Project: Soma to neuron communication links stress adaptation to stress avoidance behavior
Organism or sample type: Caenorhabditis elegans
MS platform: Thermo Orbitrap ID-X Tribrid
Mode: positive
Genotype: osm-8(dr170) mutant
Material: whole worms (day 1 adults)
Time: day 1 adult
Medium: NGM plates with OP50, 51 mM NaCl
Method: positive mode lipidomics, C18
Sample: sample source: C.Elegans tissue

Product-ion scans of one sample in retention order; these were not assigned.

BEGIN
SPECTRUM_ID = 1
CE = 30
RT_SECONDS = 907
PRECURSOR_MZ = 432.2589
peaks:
325.7002   17
159.0650   15
88.1119   100
73.9026   15
END

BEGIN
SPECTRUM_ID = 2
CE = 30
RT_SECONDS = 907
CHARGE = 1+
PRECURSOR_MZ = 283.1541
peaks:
283.1546   100
224.8324   79
186.0087   75
85.9546   84
END

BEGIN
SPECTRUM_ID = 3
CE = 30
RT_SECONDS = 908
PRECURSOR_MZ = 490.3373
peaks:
127.4924   23
123.6505   25
109.0585   20
88.1121   100
64.4826   23
59.0605   27
57.3104   21
END

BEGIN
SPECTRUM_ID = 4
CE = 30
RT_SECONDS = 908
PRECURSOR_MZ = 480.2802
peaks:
244.6588   35
111.0811   34
95.9988   31
88.1120   100
77.3991   33
END

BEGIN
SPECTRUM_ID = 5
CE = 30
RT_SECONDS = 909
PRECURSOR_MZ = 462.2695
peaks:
346.1508   46
123.0804   48
102.1276   78
98.1004   39
88.1121   100
59.0601   63
END

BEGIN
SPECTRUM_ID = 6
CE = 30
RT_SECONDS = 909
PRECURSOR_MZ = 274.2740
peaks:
274.2732   100
239.1278   15
211.1323   19
193.1232   30
113.0591   14
87.9924   14
END

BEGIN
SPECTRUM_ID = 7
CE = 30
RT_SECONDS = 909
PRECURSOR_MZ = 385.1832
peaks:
237.1151   55
109.0640   68
97.0651   59
88.1122   84
62.0883   62
59.0605   100
END

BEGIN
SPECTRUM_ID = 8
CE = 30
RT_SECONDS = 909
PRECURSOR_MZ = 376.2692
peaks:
139.0774   32
131.0057   28
101.0604   35
98.0054   28
97.0647   49
88.1121   100
59.0605   42
END

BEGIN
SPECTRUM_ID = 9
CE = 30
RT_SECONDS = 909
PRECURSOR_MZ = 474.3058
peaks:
212.2685   31
161.1613   26
122.9812   27
102.1271   31
99.0437   35
88.1121   100
80.9579   32
59.0603   58
END

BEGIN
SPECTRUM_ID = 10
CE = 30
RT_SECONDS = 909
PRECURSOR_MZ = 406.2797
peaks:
359.5733   27
221.4765   27
182.0773   28
157.1508   28
88.1119   100
69.4821   24
END

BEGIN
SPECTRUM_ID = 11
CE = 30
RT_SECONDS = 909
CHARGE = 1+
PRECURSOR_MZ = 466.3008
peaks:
252.3443   77
198.7469   74
141.8227   60
120.3081   62
88.1123   100
53.5422   63
END

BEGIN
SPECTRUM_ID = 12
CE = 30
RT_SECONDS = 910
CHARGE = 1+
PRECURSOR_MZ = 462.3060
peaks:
102.1280   45
97.0647   27
88.1121   100
59.0603   47
END

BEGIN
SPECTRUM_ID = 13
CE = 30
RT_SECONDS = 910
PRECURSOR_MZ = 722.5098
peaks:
581.5402   100
580.5377   72
505.9197   25
445.8736   24
358.3843   26
85.8665   23
END

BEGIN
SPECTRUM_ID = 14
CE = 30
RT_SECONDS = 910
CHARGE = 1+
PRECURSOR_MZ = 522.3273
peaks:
487.0588   51
445.4727   65
302.8317   50
111.1304   44
99.0445   53
98.0078   51
96.0161   60
88.1118   100
END

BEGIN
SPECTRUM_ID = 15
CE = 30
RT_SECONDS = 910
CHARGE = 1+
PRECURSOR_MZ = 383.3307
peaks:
383.3306   100
101.9994   21
88.1117   25
84.8350   18
58.8171   17
57.6503   18
END

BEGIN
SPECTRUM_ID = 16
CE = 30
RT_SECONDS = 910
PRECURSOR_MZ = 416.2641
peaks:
239.5941   23
88.1119   100
75.7036   26
59.0600   35
END

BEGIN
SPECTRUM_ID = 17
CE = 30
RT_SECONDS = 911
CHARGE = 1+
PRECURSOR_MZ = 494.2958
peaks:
389.2993   77
311.2929   79
261.2419   65
253.0693   62
88.1123   69
59.0602   100
END

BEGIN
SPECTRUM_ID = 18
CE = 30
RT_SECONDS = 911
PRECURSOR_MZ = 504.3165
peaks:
416.1748   32
315.7505   30
88.1120   100
59.0604   53
END

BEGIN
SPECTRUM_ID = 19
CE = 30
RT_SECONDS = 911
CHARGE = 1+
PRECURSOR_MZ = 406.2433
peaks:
138.0228   81
88.1119   100
62.0945   69
59.0604   81
END

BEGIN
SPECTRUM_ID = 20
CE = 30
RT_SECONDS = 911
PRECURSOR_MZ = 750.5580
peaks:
107.0439   3
101.4734   3
93.8866   3
88.1119   100
86.4166   3
END

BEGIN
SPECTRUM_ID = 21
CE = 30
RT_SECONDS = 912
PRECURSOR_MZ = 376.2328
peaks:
187.8696   38
123.0790   42
99.0442   41
88.1119   100
65.9874   39
59.0604   38
END

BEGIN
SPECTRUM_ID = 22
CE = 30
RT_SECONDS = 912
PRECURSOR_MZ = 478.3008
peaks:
88.1118   100
87.0819   7
77.9266   8
59.0600   9
END

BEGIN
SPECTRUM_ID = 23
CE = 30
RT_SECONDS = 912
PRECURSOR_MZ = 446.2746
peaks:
193.4673   24
139.6282   24
102.1273   35
88.1118   100
59.0605   34
END

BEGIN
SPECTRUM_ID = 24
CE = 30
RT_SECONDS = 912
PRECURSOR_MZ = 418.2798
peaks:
371.3190   34
207.8586   35
207.1948   31
88.1122   100
59.0604   53
END

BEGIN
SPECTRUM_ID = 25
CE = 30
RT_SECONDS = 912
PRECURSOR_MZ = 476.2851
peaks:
184.5588   35
132.5293   47
88.1119   55
87.9316   39
83.4791   42
82.2655   38
69.8346   35
67.1555   37
59.0605   100
END

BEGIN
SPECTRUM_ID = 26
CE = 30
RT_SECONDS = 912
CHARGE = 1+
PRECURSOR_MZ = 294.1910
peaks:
213.1871   81
115.8736   100
77.9099   73
77.7638   87
END

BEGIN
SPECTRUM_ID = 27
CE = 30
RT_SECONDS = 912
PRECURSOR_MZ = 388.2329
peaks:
314.5568   18
238.2737   22
102.2266   20
88.1121   100
81.7421   19
59.0601   23
56.6690   18
53.1712   18
END

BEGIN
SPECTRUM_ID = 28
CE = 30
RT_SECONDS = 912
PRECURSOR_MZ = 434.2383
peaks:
113.6966   49
88.1119   100
67.6528   53
65.3669   56
62.0726   50
59.0605   90
52.8288   46
END

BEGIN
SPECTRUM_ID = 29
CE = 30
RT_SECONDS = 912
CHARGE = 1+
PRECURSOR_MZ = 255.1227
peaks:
111.0438   100
99.3555   64
78.6877   72
56.2636   97
END

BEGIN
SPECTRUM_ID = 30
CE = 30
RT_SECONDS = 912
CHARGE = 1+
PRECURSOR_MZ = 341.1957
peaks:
84.7823   100
80.0343   81
77.4954   85
74.4755   89
67.4683   93
55.7329   80
53.4389   91
50.9981   77
END

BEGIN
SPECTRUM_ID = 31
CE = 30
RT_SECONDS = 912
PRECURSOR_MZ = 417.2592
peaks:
379.5800   31
285.6058   26
195.7980   27
167.5401   28
155.6747   29
116.0779   24
59.0604   100
55.3003   28
END

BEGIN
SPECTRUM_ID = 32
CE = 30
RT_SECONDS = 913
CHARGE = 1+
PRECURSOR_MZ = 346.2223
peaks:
251.7297   61
201.0418   61
182.0063   72
166.0906   61
124.9561   55
97.0647   64
88.1120   100
END

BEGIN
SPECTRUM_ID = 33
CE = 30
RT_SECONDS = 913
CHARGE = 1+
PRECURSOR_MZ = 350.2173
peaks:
268.2524   89
215.9746   100
142.9115   89
113.9653   94
END

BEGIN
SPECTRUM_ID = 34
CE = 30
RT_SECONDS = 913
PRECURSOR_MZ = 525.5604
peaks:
327.2004   40
318.8809   49
133.0857   91
89.0597   100
59.0606   45
END

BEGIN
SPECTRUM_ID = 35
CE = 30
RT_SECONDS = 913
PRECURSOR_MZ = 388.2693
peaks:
175.4863   22
94.1203   34
88.1119   100
71.9230   24
55.8360   28
END

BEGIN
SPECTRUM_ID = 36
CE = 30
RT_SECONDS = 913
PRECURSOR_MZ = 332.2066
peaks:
296.3883   60
134.6835   51
88.1117   100
END

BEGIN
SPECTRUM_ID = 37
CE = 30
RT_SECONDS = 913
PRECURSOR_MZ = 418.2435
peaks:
335.3811   41
187.9774   38
99.0436   47
88.1119   100
66.9084   46
59.0605   47
END

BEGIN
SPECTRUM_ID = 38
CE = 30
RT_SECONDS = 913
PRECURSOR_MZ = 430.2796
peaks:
285.3397   48
203.1452   42
113.1125   52
88.1121   100
59.0602   85
END

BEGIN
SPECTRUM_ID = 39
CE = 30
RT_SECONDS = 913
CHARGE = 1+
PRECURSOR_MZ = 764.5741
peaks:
721.5142   49
623.5404   13
601.5579   25
327.8966   9
301.1779   10
184.0738   39
164.0084   34
137.8632   11
120.9663   19
102.1274   100
END

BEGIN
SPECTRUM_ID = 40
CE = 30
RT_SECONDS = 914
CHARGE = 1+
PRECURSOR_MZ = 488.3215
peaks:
294.9128   57
259.5752   62
88.1121   100
63.5613   58
59.0603   90
57.8697   64
END

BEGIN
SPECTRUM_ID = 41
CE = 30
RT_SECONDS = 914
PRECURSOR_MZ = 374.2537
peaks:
90.9356   79
88.1116   100
66.8822   69
59.0601   86
END

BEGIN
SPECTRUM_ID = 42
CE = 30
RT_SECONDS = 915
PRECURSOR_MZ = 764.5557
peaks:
721.5176   21
601.5567   9
299.7872   9
185.0770   24
184.0729   100
164.0084   12
102.1275   94
END

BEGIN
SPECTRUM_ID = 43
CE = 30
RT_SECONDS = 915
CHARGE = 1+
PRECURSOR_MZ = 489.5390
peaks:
322.9703   34
170.0316   37
97.1010   37
96.9041   32
88.1119   100
83.0850   45
59.0604   98
57.0700   39
END

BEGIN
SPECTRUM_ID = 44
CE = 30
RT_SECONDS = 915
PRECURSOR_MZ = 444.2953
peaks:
248.0417   51
102.1269   55
88.1122   100
59.0602   66
END

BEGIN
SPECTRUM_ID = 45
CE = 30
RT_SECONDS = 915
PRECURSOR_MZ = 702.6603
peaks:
341.9834   27
325.2741   67
311.2572   86
296.3096   28
133.0862   100
89.0595   76
78.9901   30
END

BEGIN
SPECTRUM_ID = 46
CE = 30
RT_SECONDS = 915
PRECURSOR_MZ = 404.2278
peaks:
285.1843   50
229.0616   54
197.8366   55
113.0607   63
88.1121   100
END

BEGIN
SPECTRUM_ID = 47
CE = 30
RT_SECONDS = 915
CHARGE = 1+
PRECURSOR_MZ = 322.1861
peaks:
222.8011   100
192.0996   97
77.8240   89
END

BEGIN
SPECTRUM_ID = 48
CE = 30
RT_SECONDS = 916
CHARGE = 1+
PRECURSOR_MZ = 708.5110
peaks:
663.4565   43
608.3925   11
607.3901   87
552.3370   11
551.3269   100
495.2668   95
439.2038   25
229.9037   10
212.0325   9
134.1435   10
END

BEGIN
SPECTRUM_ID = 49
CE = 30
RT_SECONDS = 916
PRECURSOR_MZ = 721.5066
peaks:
677.7252   40
580.5403   100
428.6029   33
174.5209   35
END

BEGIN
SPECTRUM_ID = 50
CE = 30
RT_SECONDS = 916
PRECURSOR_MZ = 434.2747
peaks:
236.8356   61
88.1118   95
60.0306   64
59.0603   100
END

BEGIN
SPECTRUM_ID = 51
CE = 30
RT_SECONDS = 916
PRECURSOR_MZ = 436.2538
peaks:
250.7415   9
167.0340   15
149.0231   100
76.9358   8
71.0853   18
55.0636   8
52.9046   9
END

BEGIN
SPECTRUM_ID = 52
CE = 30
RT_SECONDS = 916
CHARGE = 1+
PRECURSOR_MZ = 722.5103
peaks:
394.0160   94
331.2864   82
260.7597   76
201.9827   87
194.1710   100
156.1154   83
END

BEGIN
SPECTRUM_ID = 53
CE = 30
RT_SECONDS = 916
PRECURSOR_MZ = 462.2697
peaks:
244.1987   59
99.0438   55
97.0212   57
88.1121   100
END

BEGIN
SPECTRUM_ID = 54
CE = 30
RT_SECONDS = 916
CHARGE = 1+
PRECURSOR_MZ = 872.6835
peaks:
814.6438   6
574.5473   4
184.0731   100
END

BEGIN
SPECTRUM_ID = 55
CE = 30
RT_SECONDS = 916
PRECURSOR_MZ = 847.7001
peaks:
789.6170   4
185.0770   8
184.0731   100
END

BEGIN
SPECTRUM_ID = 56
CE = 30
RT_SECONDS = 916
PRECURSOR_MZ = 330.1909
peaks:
281.2082   79
204.4164   78
88.5293   98
61.4378   100
55.9839   75
52.0833   91
END

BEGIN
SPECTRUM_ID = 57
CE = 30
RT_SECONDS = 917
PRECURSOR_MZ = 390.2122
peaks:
363.6581   8
196.7679   8
149.9398   8
149.0231   100
133.1473   9
88.1114   8
71.0857   18
END

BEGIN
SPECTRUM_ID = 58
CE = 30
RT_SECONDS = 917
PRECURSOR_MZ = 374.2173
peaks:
179.7696   59
107.2178   67
92.0712   62
88.1115   100
85.8376   68
81.6309   62
59.0603   71
END

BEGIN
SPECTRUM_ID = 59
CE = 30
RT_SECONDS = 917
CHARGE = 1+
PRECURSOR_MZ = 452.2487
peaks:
191.8978   50
140.8303   51
89.0595   100
68.9609   54
END

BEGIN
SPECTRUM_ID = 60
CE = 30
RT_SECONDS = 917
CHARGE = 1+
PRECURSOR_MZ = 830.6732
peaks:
594.8827   14
466.3019   15
184.0728   100
107.0542   16
95.9412   12
END

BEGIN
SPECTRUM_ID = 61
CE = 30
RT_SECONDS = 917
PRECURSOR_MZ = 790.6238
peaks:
185.0765   12
184.0733   100
86.0963   3
END

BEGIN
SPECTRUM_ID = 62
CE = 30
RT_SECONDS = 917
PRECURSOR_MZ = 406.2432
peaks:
298.5658   95
242.4371   100
210.5069   98
164.3667   94
154.4288   83
END

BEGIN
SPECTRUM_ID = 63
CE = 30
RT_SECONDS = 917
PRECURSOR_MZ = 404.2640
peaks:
377.2299   63
259.8817   76
259.2505   58
219.1318   65
88.1120   100
END

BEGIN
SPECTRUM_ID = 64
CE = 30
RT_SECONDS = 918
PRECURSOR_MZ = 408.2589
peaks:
205.6815   75
97.0641   90
74.2109   100
52.1111   77
END

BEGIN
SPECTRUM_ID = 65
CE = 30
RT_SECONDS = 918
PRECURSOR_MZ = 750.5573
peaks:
146.9823   9
88.1120   100
END

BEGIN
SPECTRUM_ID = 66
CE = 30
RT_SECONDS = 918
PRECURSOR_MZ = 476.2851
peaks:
170.4834   63
124.0520   72
102.1276   100
90.8193   68
88.1120   68
83.3654   62
END

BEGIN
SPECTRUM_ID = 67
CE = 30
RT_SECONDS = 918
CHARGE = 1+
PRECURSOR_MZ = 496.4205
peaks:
275.3011   31
185.0352   31
133.0864   84
89.0595   100
59.0605   47
55.0357   27
END

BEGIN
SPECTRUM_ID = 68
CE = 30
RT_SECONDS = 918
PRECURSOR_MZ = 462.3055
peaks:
433.1870   47
392.3853   43
364.6681   40
319.1194   44
229.1390   42
90.0409   50
88.1122   100
END

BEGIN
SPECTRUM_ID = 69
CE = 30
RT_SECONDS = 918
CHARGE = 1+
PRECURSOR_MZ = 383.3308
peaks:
383.3303   100
346.8190   19
113.9199   20
97.0644   19
END

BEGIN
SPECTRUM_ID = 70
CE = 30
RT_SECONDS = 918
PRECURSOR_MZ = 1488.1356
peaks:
850.9045   14
618.5576   29
617.5493   100
589.5546   77
438.8120   15
END

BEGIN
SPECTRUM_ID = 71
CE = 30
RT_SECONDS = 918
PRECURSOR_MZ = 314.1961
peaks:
96.0463   84
57.4631   100
END

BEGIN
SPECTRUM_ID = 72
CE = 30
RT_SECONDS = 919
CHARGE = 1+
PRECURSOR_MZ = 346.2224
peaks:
274.1714   80
144.4034   79
100.9821   82
100.7577   80
88.1121   100
81.6183   75
66.6919   80
END

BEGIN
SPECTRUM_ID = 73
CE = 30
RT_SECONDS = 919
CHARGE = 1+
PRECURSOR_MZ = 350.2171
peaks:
196.0259   92
146.2752   94
65.8938   95
65.7016   100
64.7407   92
53.7434   85
END

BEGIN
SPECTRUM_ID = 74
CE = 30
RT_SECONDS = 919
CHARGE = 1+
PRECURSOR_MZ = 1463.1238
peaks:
1173.5994   15
806.9894   17
678.8253   14
592.5429   24
591.5338   100
443.2629   12
435.6641   12
341.1048   14
END

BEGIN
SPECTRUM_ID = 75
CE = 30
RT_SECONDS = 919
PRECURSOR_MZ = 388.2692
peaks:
349.6646   25
243.9057   29
88.1120   100
73.9089   27
END

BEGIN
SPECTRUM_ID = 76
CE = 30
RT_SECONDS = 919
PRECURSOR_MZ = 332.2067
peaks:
283.9055   81
255.3040   89
169.0851   82
95.0495   81
88.1124   100
END

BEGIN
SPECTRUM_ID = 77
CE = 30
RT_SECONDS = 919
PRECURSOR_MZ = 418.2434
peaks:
319.1205   71
134.9696   66
88.1124   100
76.8927   61
END

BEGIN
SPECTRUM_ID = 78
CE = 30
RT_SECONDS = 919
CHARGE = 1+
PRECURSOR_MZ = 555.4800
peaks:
418.6595   46
337.6707   53
301.7654   49
203.1101   100
185.0995   65
89.0597   76
END

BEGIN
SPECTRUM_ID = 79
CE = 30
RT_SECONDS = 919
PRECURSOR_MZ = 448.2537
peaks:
379.6695   24
347.4174   26
98.1065   29
88.1118   100
END

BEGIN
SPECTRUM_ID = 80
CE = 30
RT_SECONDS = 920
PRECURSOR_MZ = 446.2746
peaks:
102.9939   44
100.9877   49
88.1116   100
59.0604   78
END

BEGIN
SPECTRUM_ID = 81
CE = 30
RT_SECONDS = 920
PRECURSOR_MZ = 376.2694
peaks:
120.9264   73
88.1116   100
68.0622   70
50.9714   71
END

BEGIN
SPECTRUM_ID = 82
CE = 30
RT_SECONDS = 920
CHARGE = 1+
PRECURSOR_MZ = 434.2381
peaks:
299.2065   56
228.8058   50
88.1119   100
67.0661   50
END

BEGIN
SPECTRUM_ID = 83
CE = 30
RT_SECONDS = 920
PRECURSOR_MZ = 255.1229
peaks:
251.0097   96
205.0038   94
195.8331   100
172.2199   95
143.0155   93
125.0834   92
57.9299   97
END

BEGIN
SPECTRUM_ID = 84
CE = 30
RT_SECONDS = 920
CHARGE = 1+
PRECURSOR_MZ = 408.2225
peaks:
267.7037   100
261.2570   100
253.9563   92
188.0629   91
END

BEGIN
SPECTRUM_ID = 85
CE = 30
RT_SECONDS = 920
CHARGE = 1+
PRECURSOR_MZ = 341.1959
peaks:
242.9082   100
126.0701   100
83.0494   92
81.1004   99
END

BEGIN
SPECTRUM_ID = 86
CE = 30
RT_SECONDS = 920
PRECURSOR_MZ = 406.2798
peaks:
99.0446   100
88.1122   78
70.8562   84
56.9541   82
END

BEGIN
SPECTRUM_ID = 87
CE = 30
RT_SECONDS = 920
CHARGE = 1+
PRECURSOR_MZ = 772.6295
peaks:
592.5655   4
576.5757   3
574.5579   10
268.2636   4
250.2527   34
238.2526   6
236.2379   4
184.0731   100
END

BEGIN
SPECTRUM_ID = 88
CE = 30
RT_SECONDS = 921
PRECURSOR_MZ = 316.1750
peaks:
95.0597   99
89.8623   93
78.0571   100
75.9230   91
END

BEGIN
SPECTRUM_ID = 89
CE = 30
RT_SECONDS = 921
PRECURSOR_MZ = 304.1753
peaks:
163.6210   100
54.5630   95
END

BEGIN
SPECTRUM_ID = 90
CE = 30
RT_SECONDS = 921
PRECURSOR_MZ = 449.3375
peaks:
359.4341   18
130.2073   17
88.1120   40
65.2501   14
59.0604   100
58.4382   15
57.5849   16
END

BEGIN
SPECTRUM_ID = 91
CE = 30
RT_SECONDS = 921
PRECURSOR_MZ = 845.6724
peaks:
788.6238   8
617.5517   16
338.9155   7
184.0729   100
150.9633   6
120.0627   7
END

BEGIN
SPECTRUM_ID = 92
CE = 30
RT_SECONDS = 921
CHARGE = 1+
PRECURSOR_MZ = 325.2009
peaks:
106.8862   93
85.2728   95
74.9117   100
END

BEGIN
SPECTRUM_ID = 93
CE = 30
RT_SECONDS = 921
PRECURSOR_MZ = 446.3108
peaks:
334.9582   34
261.6721   30
102.1271   38
88.1118   100
80.6255   33
50.4048   43
END

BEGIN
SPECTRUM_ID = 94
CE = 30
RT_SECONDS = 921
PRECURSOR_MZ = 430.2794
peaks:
136.3283   48
88.1121   100
72.8073   63
59.0341   48
END

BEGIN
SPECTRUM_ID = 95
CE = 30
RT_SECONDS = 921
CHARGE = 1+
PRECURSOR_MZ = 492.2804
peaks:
318.5168   27
194.3877   24
104.4981   25
102.1276   100
99.0443   26
70.1596   26
65.8566   22
64.6317   28
59.0603   51
END

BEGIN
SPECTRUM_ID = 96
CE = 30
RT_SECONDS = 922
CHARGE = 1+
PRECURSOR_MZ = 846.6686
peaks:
788.6216   6
618.5484   3
184.0731   100
END

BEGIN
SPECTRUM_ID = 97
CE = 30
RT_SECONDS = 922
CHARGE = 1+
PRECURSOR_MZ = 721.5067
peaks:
580.5448   100
564.0646   47
538.0814   47
98.8544   53
84.0888   47
END

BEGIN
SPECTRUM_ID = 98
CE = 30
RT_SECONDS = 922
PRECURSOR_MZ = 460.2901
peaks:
383.3139   72
159.0658   95
119.0852   100
102.1281   41
88.1120   88
59.0605   56
END

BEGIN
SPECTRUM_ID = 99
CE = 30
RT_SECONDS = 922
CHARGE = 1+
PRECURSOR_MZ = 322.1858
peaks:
316.1271   87
284.0128   85
93.3955   93
72.8366   100
END

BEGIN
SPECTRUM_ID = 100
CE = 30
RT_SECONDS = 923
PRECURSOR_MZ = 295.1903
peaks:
274.3930   100
186.9930   84
180.9114   97
141.7977   95
137.4257   98
135.6791   89
131.3378   84
56.8122   84
END
